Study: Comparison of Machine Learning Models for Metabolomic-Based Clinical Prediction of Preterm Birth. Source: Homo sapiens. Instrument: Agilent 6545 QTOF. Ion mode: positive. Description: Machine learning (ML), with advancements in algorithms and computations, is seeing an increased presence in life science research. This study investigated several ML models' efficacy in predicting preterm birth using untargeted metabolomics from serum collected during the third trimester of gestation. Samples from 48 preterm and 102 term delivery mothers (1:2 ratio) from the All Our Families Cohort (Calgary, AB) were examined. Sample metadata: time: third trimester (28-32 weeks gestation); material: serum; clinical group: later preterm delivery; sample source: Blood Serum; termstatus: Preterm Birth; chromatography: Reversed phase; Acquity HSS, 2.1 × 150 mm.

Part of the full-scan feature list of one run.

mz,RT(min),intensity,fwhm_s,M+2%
550.362,8.44,4.9e2,11,-
251.127,8.44,4.6e2,4,-
379.208,8.44,8.9e2,4,-
505.333,8.45,2.7e3,10,-
473.167,8.45,5.0e2,3,-
500.378,8.45,4.8e2,12,-
400.239,8.45,4.6e2,4,-
257.174,8.45,6.4e2,3,-
437.192,8.46,2.0e3,3,-
461.211,8.46,1.6e3,4,-
454.282,8.46,5.2e2,15,-
399.236,8.46,2.0e3,5,-
455.195,8.46,1.4e3,5,-
470.160,8.46,6.0e2,4,-
397.218,8.47,1.1e3,3,-
506.336,8.47,6.6e2,11,-
434.274,8.47,2.0e3,5,-
411.198,8.47,5.0e2,10,-
281.172,8.48,8.1e2,7,-
471.164,8.48,5.3e2,5,-
411.234,8.48,4.9e2,7,-
333.202,8.49,2.0e3,4,-
229.143,8.49,1.5e3,4,-
219.174,8.49,5.9e2,4,-
363.177,8.51,1.7e3,4,-
561.359,8.52,1.1e3,7,-
456.352,8.52,5.8e2,10,-
489.302,8.52,1.0e3,7,-
367.208,8.54,3.1e3,4,-
231.136,8.54,1.7e3,4,-
121.088,8.54,6.6e2,4,-
122.096,8.55,8.2e2,5,-
305.208,8.55,1.8e3,9,-
306.205,8.56,1.0e3,4,-
269.208,8.56,9.8e2,4,-
615.380,8.56,5.6e2,11,-
89.008,8.57,7.5e2,47,-
186.186,8.58,7.5e2,4,-
491.299,8.58,4.5e2,15,-
321.167,8.59,5.6e2,5,-
469.286,8.60,5.7e2,14,-
415.210,8.60,5.3e2,4,-
249.145,8.60,6.7e2,6,-
333.166,8.61,2.6e3,4,-
593.370,8.64,5.9e2,11,-
327.007,8.65,5.9e2,6,-
98.984,8.65,5.7e2,6,-
348.989,8.65,1.9e3,5,-
350.986,8.65,1.7e3,5,-
289.177,8.66,7.0e2,4,-
373.255,8.66,2.6e3,6,-
239.125,8.66,5.4e2,4,-
352.983,8.66,4.4e2,5,-
221.151,8.67,2.2e3,9,-
571.354,8.67,5.2e2,12,-
447.273,8.68,8.6e2,12,-
329.004,8.68,6.1e2,6,-
255.195,8.68,4.4e2,8,-
345.203,8.69,7.0e2,4,-
334.258,8.69,4.6e2,4,-
184.591,8.70,1.2e3,4,-
271.190,8.70,7.7e2,4,-
327.156,8.70,6.4e2,4,-
257.174,8.70,9.9e2,4,-
425.260,8.70,8.7e2,13,-
333.202,8.70,6.5e2,4,-
164.078,8.70,5.5e2,3,-
200.106,8.71,1.0e3,4,-
664.423,8.71,7.5e2,7,-
517.276,8.71,6.6e2,3,-
258.279,8.71,6.2e2,7,-
361.257,8.71,2.5e3,3,-
343.247,8.71,2.3e3,3,-
549.344,8.72,4.9e2,11,-
503.317,8.72,4.5e2,8,-
304.299,8.73,5.8e2,4,-
324.217,8.73,5.3e2,3,-
179.106,8.73,4.5e2,4,-
195.583,8.73,1.6e3,3,-
363.177,8.74,1.8e3,3,-
235.166,8.75,8.6e2,9,-
309.159,8.76,3.0e3,3,-
527.328,8.78,5.3e2,12,-
403.248,8.78,9.3e2,14,-
237.146,8.79,6.6e2,5,-
224.603,8.79,4.4e2,2,-
398.240,8.80,2.5e3,3,-
369.226,8.80,5.6e2,3,-
313.164,8.80,8.7e2,4,-
505.317,8.80,4.4e2,13,-
386.253,8.81,1.6e3,4,-
329.229,8.81,1.4e3,6,-
351.215,8.81,1.1e3,5,-
381.234,8.81,1.0e3,10,-
414.282,8.81,6.3e2,4,-
221.116,8.81,4.9e2,3,-
426.299,8.81,4.5e2,6,-
407.182,8.81,1.6e3,3,-
295.153,8.81,9.7e2,4,-
468.308,8.81,7.4e2,4,-
